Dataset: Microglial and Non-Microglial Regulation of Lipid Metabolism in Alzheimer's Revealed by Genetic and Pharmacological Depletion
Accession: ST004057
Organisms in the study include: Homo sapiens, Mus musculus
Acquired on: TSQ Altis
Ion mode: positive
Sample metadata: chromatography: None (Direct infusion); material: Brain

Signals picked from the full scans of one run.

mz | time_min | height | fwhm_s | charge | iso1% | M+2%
964.3 | 5.94 | 2.3e5 | 13 | - | - | -
621.6 | 5.95 | 2.2e5 | 4 | - | - | -
728.8 | 5.95 | 2.2e5 | 12 | - | - | -
870.2 | 5.97 | 2.4e5 | 8 | - | - | -
635.0 | 5.97 | 2.1e5 | 4 | - | - | -
910.4 | 5.98 | 2.6e5 | 18 | - | - | -
865.8 | 5.98 | 2.3e5 | 6 | - | - | -
955.1 | 5.98 | 2.1e5 | 14 | - | - | -
994.4 | 5.98 | 2.0e5 | 35 | - | - | -
714.9 | 5.99 | 2.9e5 | 35 | - | - | -
936.8 | 5.99 | 2.5e5 | 3 | - | - | -
881.1 | 5.99 | 2.4e5 | 24 | - | - | -
992.2 | 5.99 | 1.9e5 | 24 | - | - | -
970.0 | 5.99 | 1.6e5 | 21 | - | - | -
643.1 | 6.01 | 2.7e5 | 30 | - | - | -
685.9 | 6.01 | 2.1e5 | 5 | - | - | -
925.0 | 6.01 | 1.5e5 | 6 | - | - | -
616.9 | 6.02 | 2.6e5 | 17 | - | - | -
868.1 | 6.02 | 2.6e5 | 8 | - | - | -
644.8 | 6.02 | 2.4e5 | 14 | - | - | -
717.0 | 6.02 | 2.4e5 | 22 | - | - | -
902.1 | 6.02 | 2.3e5 | 6 | - | - | -
939.9 | 6.02 | 2.0e5 | 16 | - | - | -
963.8 | 6.02 | 1.7e5 | 6 | - | - | -
668.2 | 6.03 | 2.5e5 | 15 | - | - | -
698.0 | 6.03 | 2.5e5 | 6 | - | - | -
648.6 | 6.03 | 2.3e5 | 12 | - | - | -
677.7 | 6.03 | 2.3e5 | 23 | - | - | -
958.3 | 6.05 | 2.4e5 | 14 | - | - | -
985.2 | 6.05 | 2.3e5 | 25 | - | - | -
727.5 | 6.06 | 2.9e5 | 66 | - | - | -
688.2 | 6.06 | 2.8e5 | 12 | - | - | -
703.5 | 6.06 | 2.6e5 | 41 | - | - | -
619.6 | 6.06 | 2.5e5 | 13 | - | - | -
894.1 | 6.06 | 2.5e5 | 10 | - | - | -
982.2 | 6.06 | 2.3e5 | 10 | - | - | -
729.7 | 6.06 | 2.2e5 | 11 | - | - | -
932.3 | 6.06 | 1.9e5 | 9 | - | - | -
646.8 | 6.06 | 1.8e5 | 9 | - | - | -
687.1 | 6.07 | 2.9e5 | 9 | - | - | -
658.9 | 6.07 | 2.5e5 | 17 | - | - | -
633.7 | 6.07 | 2.2e5 | 34 | - | - | -
905.0 | 6.07 | 1.8e5 | 6 | - | - | -
994.1 | 6.07 | 1.7e5 | 10 | - | - | -
649.9 | 6.09 | 2.6e5 | 16 | - | - | -
974.6 | 6.09 | 2.3e5 | 47 | - | - | -
959.2 | 6.09 | 2.0e5 | 6 | 1 | 82 | -
973.1 | 6.09 | 1.4e5 | 9 | - | - | -
933.9 | 6.10 | 2.0e5 | 9 | - | - | -
939.0 | 6.10 | 1.8e5 | 7 | - | - | -
997.2 | 6.11 | 2.5e5 | 3 | - | - | -
994.7 | 6.11 | 1.6e5 | 10 | - | - | -
823.3 | 6.13 | 2.4e5 | 15 | - | - | -
956.8 | 6.13 | 2.3e5 | 9 | - | - | -
751.9 | 6.13 | 2.2e5 | 4 | - | - | -
704.8 | 6.13 | 1.5e5 | 5 | - | - | -
733.0 | 6.14 | 2.8e5 | 9 | - | - | -
602.8 | 6.14 | 2.8e5 | 7 | - | - | -
872.6 | 6.14 | 2.7e5 | 6 | - | - | -
732.1 | 6.14 | 2.6e5 | 10 | - | - | -
659.9 | 6.14 | 2.3e5 | 13 | - | - | -
673.8 | 6.14 | 1.8e5 | 15 | - | - | -
614.3 | 6.15 | 2.7e5 | 12 | - | - | -
668.7 | 6.15 | 2.4e5 | 6 | - | - | -
678.2 | 6.15 | 2.3e5 | 20 | - | - | -
634.1 | 6.15 | 2.3e5 | 17 | - | - | -
891.4 | 6.17 | 2.8e5 | 67 | - | - | -
612.0 | 6.17 | 2.6e5 | 17 | - | - | -
654.8 | 6.17 | 2.6e5 | 6 | - | - | -
666.7 | 6.17 | 2.4e5 | 18 | - | - | -
889.5 | 6.17 | 2.4e5 | 34 | - | - | -
926.2 | 6.17 | 1.9e5 | 6 | - | - | -
730.2 | 6.18 | 2.7e5 | 7 | - | - | -
844.0 | 6.18 | 2.7e5 | 9 | - | - | -
941.2 | 6.18 | 2.2e5 | 7 | - | - | -
964.8 | 6.18 | 2.0e5 | 6 | - | - | -
866.9 | 6.18 | 1.3e5 | 6 | - | - | -
920.6 | 6.19 | 2.9e5 | 5 | - | - | -
915.3 | 6.19 | 2.8e5 | 23 | - | - | -
913.3 | 6.19 | 2.5e5 | 10 | - | - | -
929.1 | 6.19 | 2.3e5 | 19 | - | - | -
604.6 | 6.19 | 2.2e5 | 9 | - | - | -
891.0 | 6.19 | 2.1e5 | 7 | - | - | -
609.9 | 6.19 | 1.6e5 | 6 | - | - | -
975.1 | 6.19 | 9.5e4 | 4 | - | - | -
745.5 | 6.21 | 2.5e5 | 29 | - | - | -
960.7 | 6.21 | 2.3e5 | 7 | - | - | -
871.2 | 6.21 | 2.2e5 | 15 | - | - | -
988.9 | 6.21 | 1.7e5 | 3 | - | - | -
938.9 | 6.21 | 1.7e5 | 4 | - | - | -
906.2 | 6.21 | 1.6e5 | 6 | - | - | -
844.9 | 6.22 | 2.9e5 | 6 | - | - | -
899.2 | 6.22 | 1.9e5 | 5 | - | - | -
706.9 | 6.23 | 2.8e5 | 10 | - | - | -
688.7 | 6.23 | 2.8e5 | 26 | - | - | -
642.0 | 6.23 | 2.5e5 | 10 | - | - | -
615.8 | 6.23 | 2.4e5 | 22 | - | - | -
986.7 | 6.23 | 2.3e5 | 12 | - | - | -
963.5 | 6.23 | 2.3e5 | 38 | - | - | -
620.7 | 6.23 | 2.3e5 | 10 | - | - | -
925.5 | 6.23 | 2.2e5 | 47 | - | - | -
959.0 | 6.23 | 1.6e5 | 5 | - | - | -
892.8 | 6.25 | 2.4e5 | 5 | - | - | -
727.9 | 6.25 | 2.4e5 | 10 | - | - | -
623.0 | 6.25 | 2.3e5 | 18 | - | - | -
976.0 | 6.25 | 2.2e5 | 7 | - | - | -
629.9 | 6.25 | 1.9e5 | 9 | - | - | -
886.1 | 6.25 | 1.8e5 | 8 | - | - | -
995.9 | 6.25 | 1.7e5 | 10 | - | - | -
758.9 | 6.26 | 2.8e5 | 7 | - | - | -
612.6 | 6.26 | 2.7e5 | 11 | - | - | -
718.5 | 6.26 | 2.6e5 | 17 | - | - | -
618.1 | 6.26 | 2.2e5 | 33 | - | - | -
984.4 | 6.26 | 2.0e5 | 32 | - | - | -
936.8 | 6.26 | 2.0e5 | 6 | 1 | 82 | -
899.8 | 6.26 | 2.0e5 | 10 | - | - | -
907.8 | 6.26 | 1.9e5 | 13 | - | - | -
609.7 | 6.27 | 2.8e5 | 9 | - | - | -
926.6 | 6.27 | 2.3e5 | 13 | - | - | -
934.8 | 6.27 | 2.2e5 | 5 | - | - | -
868.1 | 6.29 | 2.4e5 | 3 | - | - | -
991.5 | 6.29 | 2.1e5 | 25 | - | - | -
912.1 | 6.29 | 2.1e5 | 10 | - | - | -
942.9 | 6.29 | 1.6e5 | 5 | - | - | -
733.4 | 6.30 | 2.9e5 | 37 | - | - | -
602.4 | 6.30 | 2.6e5 | 47 | - | - | -
616.7 | 6.30 | 2.4e5 | 23 | - | - | -
982.2 | 6.30 | 2.0e5 | 12 | - | - | -
720.9 | 6.30 | 1.8e5 | 6 | - | - | -
705.0 | 6.30 | 1.6e5 | 8 | - | - | -
648.7 | 6.31 | 2.8e5 | 10 | - | - | -
716.8 | 6.31 | 2.5e5 | 9 | - | - | -
718.9 | 6.31 | 2.4e5 | 10 | - | - | -
634.5 | 6.31 | 2.3e5 | 30 | - | - | -
826.1 | 6.31 | 2.3e5 | 6 | - | - | -
655.1 | 6.31 | 2.1e5 | 7 | - | - | -
643.2 | 6.33 | 2.4e5 | 10 | - | - | -
751.1 | 6.33 | 2.4e5 | 8 | - | - | -
984.8 | 6.33 | 2.1e5 | 16 | - | - | -
997.1 | 6.33 | 2.0e5 | 12 | - | - | -
983.8 | 6.33 | 1.9e5 | 44 | - | - | -
727.8 | 6.34 | 2.3e5 | 35 | - | - | -
614.1 | 6.34 | 2.3e5 | 14 | - | - | -
617.0 | 6.34 | 1.9e5 | 6 | - | - | -
882.8 | 6.35 | 2.8e5 | 5 | - | - | -
996.6 | 6.35 | 2.7e5 | 17 | - | - | -
919.6 | 6.35 | 2.1e5 | 18 | - | - | -
980.3 | 6.35 | 2.0e5 | 9 | - | - | -
671.8 | 6.35 | 2.0e5 | 11 | - | - | -
845.9 | 6.35 | 1.5e5 | 7 | - | - | -
876.0 | 6.37 | 2.9e5 | 16 | - | - | -
608.8 | 6.37 | 2.2e5 | 13 | - | - | -
926.3 | 6.37 | 2.0e5 | 8 | - | - | -
621.6 | 6.37 | 2.0e5 | 5 | - | - | -
949.3 | 6.37 | 1.9e5 | 7 | - | - | -
981.4 | 6.38 | 2.2e5 | 34 | - | - | -
703.1 | 6.38 | 2.1e5 | 19 | - | - | -
933.3 | 6.38 | 2.0e5 | 3 | - | - | -
978.8 | 6.38 | 1.9e5 | 26 | - | - | -
745.0 | 6.39 | 2.4e5 | 31 | - | - | -
729.0 | 6.39 | 2.3e5 | 21 | - | - | -
866.2 | 6.39 | 2.3e5 | 6 | - | - | -
673.7 | 6.39 | 1.9e5 | 8 | - | - | -
957.1 | 6.39 | 1.9e5 | 18 | - | - | -
885.0 | 6.39 | 1.9e5 | 11 | - | - | -
994.1 | 6.39 | 1.8e5 | 13 | - | - | -
989.1 | 6.39 | 1.7e5 | 7 | - | - | -
993.1 | 6.39 | 1.2e5 | 10 | - | - | -
967.6 | 6.41 | 2.9e5 | 29 | - | - | -
619.5 | 6.41 | 2.2e5 | 7 | - | - | -
656.7 | 6.41 | 2.1e5 | 6 | - | - | -
964.1 | 6.41 | 2.0e5 | 6 | 1 | 90 | -
935.0 | 6.41 | 1.9e5 | 4 | - | - | -
632.8 | 6.42 | 2.6e5 | 7 | - | - | -
894.8 | 6.42 | 2.4e5 | 5 | - | - | -
612.2 | 6.42 | 2.4e5 | 19 | - | - | -
898.9 | 6.42 | 2.1e5 | 6 | - | - | -
869.9 | 6.42 | 2.0e5 | 10 | - | - | -
992.6 | 6.42 | 2.0e5 | 44 | - | - | -
698.0 | 6.42 | 1.9e5 | 8 | - | - | -
881.0 | 6.42 | 1.4e5 | 6 | - | - | -
870.8 | 6.43 | 2.6e5 | 17 | - | - | -
646.7 | 6.43 | 2.5e5 | 16 | - | - | -
891.8 | 6.45 | 2.7e5 | 5 | - | - | -
686.2 | 6.45 | 2.3e5 | 11 | - | - | -
960.5 | 6.46 | 2.7e5 | 26 | - | - | -
605.0 | 6.46 | 2.7e5 | 12 | - | - | -
777.8 | 6.46 | 2.7e5 | 8 | - | - | -
824.9 | 6.46 | 2.6e5 | 6 | - | - | -
622.7 | 6.46 | 2.0e5 | 6 | - | - | -
644.6 | 6.46 | 1.9e5 | 6 | - | - | -
981.1 | 6.46 | 1.8e5 | 10 | - | - | -
676.4 | 6.47 | 2.5e5 | 42 | - | - | -
923.8 | 6.47 | 2.3e5 | 32 | - | - | -
905.7 | 6.47 | 2.1e5 | 16 | - | - | -
649.8 | 6.47 | 1.7e5 | 10 | - | - | -
843.0 | 6.47 | 1.7e5 | 8 | - | - | -
975.2 | 6.47 | 1.5e5 | 14 | - | - | -
720.0 | 6.49 | 2.5e5 | 6 | - | - | -
909.0 | 6.49 | 2.5e5 | 3 | - | - | -
